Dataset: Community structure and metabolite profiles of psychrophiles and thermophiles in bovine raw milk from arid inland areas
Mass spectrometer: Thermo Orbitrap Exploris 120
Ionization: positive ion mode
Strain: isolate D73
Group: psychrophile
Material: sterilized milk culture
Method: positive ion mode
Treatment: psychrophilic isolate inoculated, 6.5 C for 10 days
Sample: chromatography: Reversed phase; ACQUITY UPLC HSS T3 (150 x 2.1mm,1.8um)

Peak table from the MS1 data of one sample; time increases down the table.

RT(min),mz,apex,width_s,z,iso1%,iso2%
5.41,254.2120,2.5e5,3,1,17,-
5.41,272.2226,2.0e5,2,1,16,-
5.41,112.5199,1.0e5,7,-,-,-
5.41,195.1019,9.4e4,2,-,-,-
5.41,360.2680,6.9e4,4,3,60,-
5.41,294.2047,5.3e4,2,-,-,-
5.41,424.1223,5.2e4,3,-,-,-
5.41,268.2640,1.6e5,2,1,15,-
5.41,200.1649,5.3e4,3,-,-,-
5.42,258.2796,4.7e5,2,1,19,-
5.42,262.1783,2.3e5,2,1,17,-
5.42,192.1387,1.4e5,3,-,-,-
5.42,240.1963,1.3e5,2,-,-,-
5.42,165.0913,4.9e4,4,-,-,-
5.42,645.4770,4.7e4,16,-,-,-
5.43,272.2954,3.8e5,3,-,-,-
5.43,390.3586,7.1e4,2,-,-,-
5.43,847.9013,6.1e4,3,-,-,-
5.43,346.3323,2.8e5,2,1,21,-
5.43,531.2586,5.5e4,2,-,-,-
5.44,509.2767,2.4e5,2,1,36,-
5.44,485.2004,8.5e4,2,-,-,-
5.45,330.3009,1.2e5,2,1,18,-
5.45,112.5200,8.3e4,8,-,-,-
5.45,225.1320,5.6e4,21,-,-,-
5.45,321.5855,1.9e5,10,-,-,-
5.45,110.0085,9.1e4,34,-,-,-
5.45,407.3326,6.5e4,29,-,-,-
5.45,430.6538,6.4e4,9,-,-,-
5.45,266.1733,6.0e4,4,-,-,-
5.45,258.2432,5.1e4,2,-,-,-
5.45,265.1784,4.8e4,5,-,-,-
5.46,554.2356,1.7e5,3,1,27,-
5.46,269.2117,1.6e5,3,1,23,-
5.46,576.2173,7.3e4,3,-,-,-
5.46,481.8748,6.4e4,8,2,54,-
5.46,309.2051,5.7e4,4,-,-,-
5.47,321.9200,1.2e5,6,-,-,-
5.47,181.1227,8.0e4,5,-,-,-
5.47,225.0610,7.7e4,2,-,-,-
5.48,224.0630,9.2e4,2,-,-,-
5.48,140.0684,1.8e5,30,-,-,-
5.48,403.2941,6.1e4,2,-,-,-
5.48,401.2961,5.9e4,4,-,-,-
5.49,327.1422,2.9e5,3,1,16,-
5.49,305.1600,1.7e5,3,1,19,-
5.49,679.2551,1.2e5,3,1,52,-
5.49,270.2798,8.0e4,3,-,-,-
5.49,259.1545,7.4e4,3,-,-,-
5.49,424.3218,5.6e4,2,-,-,-
5.49,175.1121,5.2e4,2,-,-,-
5.49,185.0812,5.1e4,3,-,-,-
5.50,113.9638,4.3e5,4,-,-,-
5.50,350.2647,4.7e4,5,3,65,-
5.50,386.2545,4.6e4,3,-,-,-
5.50,313.1077,4.5e4,3,-,-,-
5.50,391.2100,1.9e5,2,1,24,-
5.51,321.1466,1.0e5,2,-,-,-
5.51,649.2436,6.7e4,2,1,43,-
5.51,255.1596,1.5e5,2,1,17,-
5.51,143.9593,5.7e4,32,-,-,-
5.52,286.3110,2.3e5,3,1,18,-
5.52,402.3223,8.7e4,3,-,-,-
5.52,346.2959,2.1e5,2,1,22,-
5.52,372.2442,5.4e4,2,-,-,-
5.53,368.3142,1.1e5,2,-,-,-
5.53,362.3272,8.3e4,2,-,-,-
5.53,581.1813,6.2e4,3,-,-,-
5.53,485.3268,4.7e4,2,-,-,-
5.53,114.9717,4.3e4,17,-,-,-
5.53,374.2717,3.2e5,5,3,86,-
5.53,179.1069,7.4e4,3,-,-,-
5.53,330.2502,5.6e4,4,-,-,-
5.53,527.3377,5.5e4,3,-,-,-
5.53,677.2389,1.8e5,2,1,52,-
5.53,665.2676,8.5e4,2,-,-,-
5.53,261.1943,7.0e4,2,-,-,-
5.53,102.0915,4.6e4,5,-,-,-
5.54,467.3167,6.2e4,3,-,-,-
5.54,560.9038,5.7e4,5,2,97,-
5.54,143.0341,4.9e4,17,-,-,-
5.54,239.2124,4.4e4,1,-,-,-
5.54,327.1057,1.6e5,3,-,-,-
5.54,390.3587,1.2e5,3,1,36,-
5.55,430.9881,5.7e4,15,-,-,-
5.55,350.3426,4.6e4,2,-,-,-
5.55,113.9638,3.8e5,16,-,-,-
5.55,210.1857,6.5e4,4,-,-,-
5.55,405.1705,4.6e4,1,-,-,-
5.56,116.9621,2.2e5,38,-,-,-
5.56,279.2324,2.4e5,3,1,22,-
5.56,647.2285,1.1e5,3,1,67,-
5.56,262.2535,9.2e4,3,-,-,-
5.56,199.1486,6.5e4,2,-,-,-
5.56,352.0015,4.9e4,4,-,-,-
5.57,297.2430,1.7e5,3,1,19,-
5.57,403.2942,9.2e4,2,-,-,-
5.57,429.2235,7.2e4,4,2,37,-
5.57,308.2955,5.6e4,20,-,-,-
5.57,402.3223,9.0e4,2,-,-,-
5.57,483.1958,8.9e4,3,-,-,-
5.57,238.1079,6.2e4,3,-,-,-
5.57,271.2272,5.3e4,16,-,-,-
5.58,214.2534,2.3e5,3,1,15,-
5.58,328.2486,9.2e4,4,-,-,-
5.58,112.5197,9.1e4,5,-,-,-
5.58,418.3170,7.7e4,2,-,-,-
5.58,251.2010,6.5e4,5,-,-,-
5.58,416.1559,6.1e4,3,-,-,-
5.58,429.1875,5.0e4,3,-,-,-
5.58,384.1300,6.7e4,2,-,-,-
5.59,461.2140,2.6e5,3,1,23,-
5.59,275.1858,1.1e5,4,-,-,-
5.59,454.1120,5.2e4,2,-,-,-
5.59,297.1679,3.8e5,3,1,15,-
5.59,139.9881,2.6e5,51,-,-,-
5.59,134.9727,6.2e4,18,-,-,-
5.60,302.2696,2.6e5,4,-,-,-
5.60,403.1394,1.3e5,3,-,-,-
5.60,425.1218,9.1e4,2,-,-,-
5.60,505.9582,6.6e4,2,-,-,-
5.60,483.9763,6.4e4,3,-,-,-
5.60,503.9611,5.1e4,2,-,-,-
5.60,283.2637,4.4e4,16,-,-,-
5.61,300.2900,1.7e5,6,1,23,-
5.61,165.9912,8.4e4,39,-,-,-
5.61,312.2903,4.3e4,4,-,-,-
5.61,265.1052,1.7e5,2,-,-,-
5.61,280.1891,8.5e4,3,-,-,-
5.61,258.2069,6.4e4,2,-,-,-
5.62,264.1938,2.0e5,3,1,17,-
5.62,453.3369,1.9e5,3,1,40,-
5.62,847.6997,5.6e4,4,-,-,-
5.62,915.7068,5.4e4,5,-,-,-
5.62,299.1839,4.5e4,2,-,-,-
5.62,344.2805,9.5e4,3,-,-,-
5.62,171.1382,5.0e4,3,-,-,-
5.63,271.1887,2.7e5,3,-,-,-
5.63,242.2120,2.4e5,5,-,-,-
5.63,360.3478,3.9e5,2,1,28,-
5.63,184.9858,3.2e5,54,-,-,-
5.63,119.0138,2.0e5,22,-,-,-
5.63,343.2101,1.5e5,3,-,-,-
5.63,207.0178,1.2e5,27,-,-,-
5.63,141.9835,1.2e5,33,-,-,-
5.63,286.2743,1.1e5,3,-,-,-
5.63,249.2064,7.5e4,4,-,-,-
5.63,306.2432,6.5e4,3,-,-,-
5.63,282.2797,5.6e4,9,-,-,-
5.63,394.1351,5.6e4,24,-,-,-
5.64,100.5100,4.5e5,32,-,-,-
5.64,363.3013,2.2e5,2,2,27,-
5.64,300.3264,2.2e5,3,1,20,-
5.64,113.0168,2.1e5,36,-,-,-
5.64,277.1799,1.0e5,4,-,-,-
5.64,132.5314,1.0e5,8,-,-,-
5.64,262.2533,9.2e4,3,-,-,-
5.64,293.2117,7.2e4,6,-,-,-
5.64,120.0270,6.7e4,12,-,-,-
5.64,352.1240,5.4e4,9,-,-,-
5.64,206.1214,5.3e4,3,-,-,-
5.64,262.1441,5.0e4,3,-,-,-
5.64,317.2930,5.0e4,2,-,-,-
5.64,338.2545,4.5e4,1,-,-,-
5.64,145.9858,4.4e4,2,-,-,-
5.64,330.5006,9.4e4,5,-,-,-
5.64,360.3293,8.0e4,2,-,-,-
5.64,175.9550,6.0e4,6,-,-,-
5.64,158.9862,5.5e4,22,-,-,-
5.64,110.0172,5.3e4,2,-,-,-
5.64,382.3296,4.5e4,2,-,-,-
5.64,200.2011,4.3e4,8,-,-,-
5.65,186.9813,1.4e5,41,-,-,-
5.65,156.9909,1.1e5,45,-,-,-
5.65,162.9677,1.0e5,27,-,-,-
5.65,184.4857,8.9e4,6,-,-,-
5.65,298.2746,5.8e4,3,-,-,-
5.65,166.9891,5.7e4,33,-,-,-
5.65,571.2371,5.3e4,2,-,-,-
5.65,204.9672,5.2e4,8,-,-,-
5.65,321.2275,5.1e4,4,-,-,-
5.65,333.2056,6.0e4,10,-,-,-
5.65,235.2060,5.0e4,5,-,-,-
5.65,847.9008,4.3e4,2,-,-,-
5.66,393.6192,1.0e5,7,-,-,-
5.66,359.2410,5.6e4,14,-,-,-
5.66,343.1184,5.5e4,1,-,-,-
5.66,385.8350,4.9e4,3,-,-,-
5.66,266.1545,6.9e4,2,-,-,-
5.66,256.3003,6.5e4,3,-,-,-
5.67,460.2706,2.2e5,2,1,26,-
5.67,519.8216,1.9e5,2,2,76,-
5.67,330.3007,1.8e5,3,1,24,-
5.67,254.2120,1.2e5,3,-,-,-
5.67,432.2384,1.1e5,2,-,-,-
5.67,360.2807,1.0e5,6,3,62,-
5.67,143.0341,5.0e4,21,-,-,-
5.67,276.1939,1.6e5,2,-,-,-
5.67,453.1684,9.0e4,3,-,-,-
5.67,679.2837,7.4e4,1,-,-,-
